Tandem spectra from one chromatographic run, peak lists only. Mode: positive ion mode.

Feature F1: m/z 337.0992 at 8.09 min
mass_to_charge: [184.8901, 208.8704, 219.1267, 298.3114, 304.2994, 309.9085, 319.2876, 319.3248, 335.1422, 337.1028]
i: [32, 52, 30, 104, 39, 37, 48, 37, 45, 999]

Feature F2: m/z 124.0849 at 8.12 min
mass_to_charge: [83.0647, 124.0874]
i: [26, 999]

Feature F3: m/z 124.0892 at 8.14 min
mass_to_charge: [83.0609, 116.9548, 124.0867]
i: [27, 33, 999]

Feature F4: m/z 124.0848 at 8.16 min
mass_to_charge: [83.0646, 84.0467, 116.9726, 124.0871]
i: [35, 23, 25, 999]

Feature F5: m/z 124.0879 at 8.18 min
mass_to_charge: [106.0682, 124.0876]
i: [30, 999]

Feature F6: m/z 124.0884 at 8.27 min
mass_to_charge: [115.9661, 116.9723, 124.0875]
i: [27, 74, 999]

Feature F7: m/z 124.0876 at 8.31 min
mass_to_charge: [123.0928, 123.9653, 124.0519, 124.0868]
i: [222, 24, 18, 999]

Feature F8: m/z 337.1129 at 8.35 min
mass_to_charge: [83.0842, 109.1030, 128.1087, 143.0989, 184.8857, 208.8947, 210.9039, 220.2000, 226.1805, 321.3130]
i: [666, 999, 555, 555, 622, 666, 755, 466, 533, 644]

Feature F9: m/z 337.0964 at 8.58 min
mass_to_charge: [80.9533, 82.9478, 115.9662, 143.0699, 153.1597, 216.8816, 225.0929, 282.3052, 293.1519, 335.2570]
i: [444, 444, 527, 583, 888, 555, 610, 999, 583, 472]

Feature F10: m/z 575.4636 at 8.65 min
mass_to_charge: [285.2921, 299.1591, 346.7922, 347.7795, 371.1345, 482.7665, 504.4261, 531.3920, 573.3495, 575.4654]
i: [93, 79, 82, 79, 87, 84, 84, 93, 117, 999]

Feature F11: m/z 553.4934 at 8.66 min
mass_to_charge: [80.9491, 82.9456, 107.0881, 184.8790, 255.2206, 282.2567, 298.3415, 340.7960, 550.6243, 551.6287]
i: [120, 109, 109, 71, 71, 81, 120, 77, 904, 999]

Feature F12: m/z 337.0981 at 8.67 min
mass_to_charge: [82.9498, 100.0836, 111.1102, 164.1097, 198.9157, 208.9080, 308.9065, 310.0813, 313.9010, 335.2039]
i: [607, 357, 357, 553, 357, 321, 999, 303, 392, 357]

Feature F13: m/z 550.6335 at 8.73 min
mass_to_charge: [87.0442, 90.9590, 107.9663, 185.8574, 282.2783, 298.3453, 379.9901, 411.7653, 506.4873, 550.6296]
i: [37, 44, 55, 35, 75, 85, 36, 39, 44, 999]

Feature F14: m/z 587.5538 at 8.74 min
mass_to_charge: [80.9428, 184.8906, 186.1195, 190.8605, 237.2204, 248.1665, 248.8616, 575.3256, 585.4669, 587.5502]
i: [70, 143, 92, 90, 78, 90, 92, 73, 104, 999]

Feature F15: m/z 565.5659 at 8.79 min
mass_to_charge: [90.9796, 185.8943, 226.9454, 265.2603, 281.2936, 282.2799, 309.3262, 310.3076, 327.3354, 565.5579]
i: [162, 131, 303, 124, 258, 720, 162, 999, 269, 882]

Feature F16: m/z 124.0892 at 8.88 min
mass_to_charge: [83.0636, 107.0669, 116.9708, 124.0873]
i: [17, 9, 10, 999]

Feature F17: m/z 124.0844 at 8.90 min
mass_to_charge: [83.0605, 84.9475, 124.0870]
i: [25, 6, 999]

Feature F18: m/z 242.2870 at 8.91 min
mass_to_charge: [85.1036, 90.9793, 184.8887, 196.1301, 201.2381, 242.2849]
i: [133, 50, 115, 81, 77, 999]

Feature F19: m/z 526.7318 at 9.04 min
mass_to_charge: [158.9624, 184.8886, 190.9006, 208.9098, 226.9438, 252.8784, 320.8550, 344.7678, 523.5947, 524.3229]
i: [121, 134, 999, 94, 179, 121, 80, 80, 177, 118]

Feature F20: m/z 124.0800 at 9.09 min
mass_to_charge: [83.0642, 84.0652, 97.0777, 116.9733]
i: [999, 450, 300, 733]

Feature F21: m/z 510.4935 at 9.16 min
mass_to_charge: [80.9505, 236.2371, 252.2640, 264.1792, 264.2673, 265.2739, 353.7930, 492.4760, 493.4834, 508.5783]
i: [188, 632, 260, 110, 999, 164, 110, 745, 301, 146]

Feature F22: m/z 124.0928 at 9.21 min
mass_to_charge: [83.0610, 106.0684, 108.0663]
i: [999, 999, 781]

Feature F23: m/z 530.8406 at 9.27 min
mass_to_charge: [90.9795, 158.9597, 190.9079, 208.9134, 226.9505, 227.9487, 234.0352, 294.9342, 323.1647, 464.9812]
i: [305, 155, 107, 75, 999, 78, 56, 94, 63, 60]

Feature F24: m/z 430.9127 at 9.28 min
mass_to_charge: [90.9784, 158.9624, 163.1104, 165.0917, 226.9480, 227.9503, 428.2376, 428.2760, 429.3076, 429.3753]
i: [396, 144, 160, 122, 999, 118, 108, 113, 181, 264]

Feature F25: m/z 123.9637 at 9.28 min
mass_to_charge: [82.0662, 83.0643, 84.0428, 99.9475, 107.0585, 123.9621]
i: [215, 451, 580, 269, 312, 999]

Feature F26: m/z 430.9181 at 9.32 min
mass_to_charge: [90.9648, 90.9785, 121.9693, 158.9630, 184.8872, 191.9004, 226.9476, 303.0387, 428.3023, 429.3738]
i: [79, 267, 121, 346, 138, 73, 999, 79, 166, 383]

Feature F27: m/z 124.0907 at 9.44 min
mass_to_charge: [82.0671, 83.0607, 107.0618, 116.9735, 124.0874]
i: [14, 16, 14, 9, 999]

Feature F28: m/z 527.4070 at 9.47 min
mass_to_charge: [90.9713, 162.9116, 190.8971, 226.9490, 245.1427, 264.2654, 299.1926, 327.2251, 506.4741, 527.4059]
i: [112, 160, 150, 182, 207, 118, 124, 361, 185, 999]

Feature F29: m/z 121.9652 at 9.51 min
mass_to_charge: [121.9660, 122.0487, 122.0726, 122.0968]
i: [999, 51, 46, 87]

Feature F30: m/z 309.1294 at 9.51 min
mass_to_charge: [80.9519, 82.9443, 90.9791, 184.8886, 190.8908, 237.1114, 307.1500, 307.2160, 307.2398, 309.1316]
i: [72, 70, 103, 45, 54, 50, 65, 74, 54, 999]

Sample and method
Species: Homo sapiens
MS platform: impact
Sample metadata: time: day 2; method: C18 reverse phase, ESI positive, Maxis Impact HD; clinical group: healthy; material: feces; extract: ethanol-water (9:1)
Study: Malawi Legume Study
